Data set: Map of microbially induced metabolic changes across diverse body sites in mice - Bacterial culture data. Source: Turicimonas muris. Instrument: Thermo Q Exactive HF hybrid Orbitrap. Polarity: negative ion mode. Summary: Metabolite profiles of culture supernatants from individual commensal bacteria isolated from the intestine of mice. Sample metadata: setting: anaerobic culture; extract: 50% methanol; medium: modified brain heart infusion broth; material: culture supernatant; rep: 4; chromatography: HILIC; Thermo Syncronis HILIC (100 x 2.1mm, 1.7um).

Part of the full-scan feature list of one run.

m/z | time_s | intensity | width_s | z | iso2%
329.084 | 261 | 2.7e4 | 9 | - | -
396.151 | 261 | 2.5e4 | 5 | - | -
366.013 | 261 | 2.4e4 | 7 | - | -
259.129 | 261 | 1.5e4 | 9 | - | -
178.920 | 261 | 1.0e4 | 40 | - | -
412.052 | 261 | 1.0e4 | 29 | - | -
207.050 | 261 | 9.2e3 | 16 | - | -
454.137 | 261 | 9.1e3 | 5 | - | -
221.902 | 261 | 9.0e3 | 70 | - | -
169.047 | 261 | 8.1e3 | 9 | - | -
74.962 | 261 | 8.1e3 | 5 | - | -
325.071 | 261 | 7.9e3 | 7 | - | -
153.022 | 261 | 7.7e3 | 5 | - | -
165.018 | 262 | 6.0e4 | 7 | - | -
104.953 | 262 | 1.7e4 | 30 | - | -
100.915 | 262 | 9.2e3 | 8 | - | -
409.145 | 262 | 7.8e4 | 6 | 1 | -
300.097 | 262 | 3.5e4 | 6 | - | -
496.178 | 262 | 1.7e4 | 6 | - | -
120.979 | 262 | 1.5e4 | 9 | - | -
200.055 | 262 | 9.0e3 | 6 | - | -
139.003 | 263 | 5.6e4 | 5 | - | -
157.871 | 263 | 4.9e4 | 11 | - | -
297.069 | 263 | 4.5e4 | 6 | 1 | -
146.045 | 263 | 3.7e4 | 11 | - | -
425.239 | 263 | 3.5e4 | 8 | 1 | -
329.006 | 263 | 2.0e4 | 6 | - | -
265.058 | 263 | 1.1e4 | 6 | - | -
287.040 | 263 | 1.1e4 | 6 | - | -
514.187 | 263 | 9.1e3 | 5 | - | -
96.009 | 263 | 8.2e3 | 19 | - | -
372.158 | 264 | 1.6e4 | 6 | - | -
160.061 | 265 | 3.7e4 | 8 | - | -
298.128 | 265 | 2.2e4 | 5 | - | -
336.080 | 265 | 1.9e4 | 6 | - | -
283.067 | 265 | 1.8e4 | 6 | - | -
374.170 | 265 | 1.4e4 | 4 | - | -
181.939 | 265 | 1.1e4 | 26 | - | -
374.129 | 265 | 9.7e3 | 41 | - | -
175.957 | 265 | 9.4e3 | 25 | - | -
145.941 | 265 | 9.0e3 | 48 | - | -
243.061 | 266 | 3.6e4 | 9 | - | -
234.955 | 266 | 1.3e4 | 5 | - | -
226.082 | 266 | 1.2e4 | 7 | - | -
171.007 | 266 | 1.0e4 | 5 | - | -
114.056 | 266 | 9.1e3 | 6 | - | -
316.897 | 266 | 8.6e3 | 4 | - | -
251.947 | 266 | 8.3e3 | 23 | - | -
171.029 | 266 | 7.8e3 | 5 | - | -
203.018 | 267 | 3.3e4 | 6 | - | -
92.025 | 267 | 2.5e4 | 5 | - | -
162.982 | 267 | 2.1e4 | 11 | - | -
118.992 | 267 | 9.7e3 | 7 | - | -
220.047 | 267 | 9.4e3 | 6 | - | -
136.028 | 267 | 2.7e4 | 6 | - | -
190.071 | 267 | 9.6e3 | 7 | - | -
181.036 | 267 | 9.6e3 | 5 | - | -
362.147 | 268 | 3.9e4 | 4 | 1 | 29
411.187 | 268 | 2.6e4 | 6 | 1 | -
389.166 | 268 | 1.1e4 | 5 | - | -
158.045 | 268 | 1.1e4 | 6 | - | -
426.095 | 268 | 1.1e4 | 5 | - | -
394.158 | 268 | 8.7e3 | 5 | - | -
421.181 | 269 | 3.4e4 | 5 | - | -
348.116 | 269 | 1.3e4 | 4 | - | -
189.931 | 269 | 1.1e4 | 49 | - | -
135.002 | 269 | 8.4e3 | 4 | - | -
191.007 | 269 | 7.8e3 | 27 | - | -
309.105 | 270 | 3.7e4 | 4 | - | -
144.030 | 270 | 3.6e4 | 6 | - | -
249.807 | 270 | 2.9e4 | 4 | - | -
341.043 | 270 | 1.4e4 | 4 | - | -
361.114 | 270 | 7.9e3 | 5 | - | -
409.244 | 270 | 8.0e4 | 9 | 1 | -
199.108 | 270 | 1.6e4 | 9 | - | -
159.029 | 270 | 1.6e4 | 7 | - | -
322.103 | 270 | 1.6e4 | 6 | - | -
278.827 | 270 | 1.4e4 | 26 | - | -
140.952 | 270 | 8.3e3 | 21 | - | -
269.853 | 271 | 2.6e4 | 25 | - | -
141.959 | 271 | 1.4e4 | 57 | - | -
136.909 | 272 | 1.7e4 | 27 | - | -
180.972 | 273 | 1.2e4 | 10 | - | -
167.836 | 273 | 2.5e4 | 10 | - | -
118.926 | 273 | 2.2e4 | 104 | - | -
229.938 | 273 | 1.6e4 | 43 | - | -
191.931 | 273 | 1.4e4 | 34 | - | -
175.920 | 273 | 1.0e4 | 29 | - | -
349.204 | 273 | 8.4e3 | 7 | - | -
443.190 | 273 | 7.9e3 | 10 | - | -
241.082 | 274 | 8.0e4 | 6 | 1 | -
185.949 | 274 | 7.6e4 | 41 | - | -
214.082 | 274 | 6.9e4 | 7 | 1 | -
267.856 | 274 | 4.9e4 | 25 | - | -
339.198 | 274 | 4.4e4 | 10 | 1 | -
222.810 | 274 | 3.9e4 | 17 | - | -
369.114 | 274 | 3.8e4 | 85 | - | -
249.807 | 274 | 3.4e4 | 10 | - | -
136.862 | 274 | 2.2e4 | 30 | - | -
169.833 | 274 | 2.2e4 | 10 | - | -
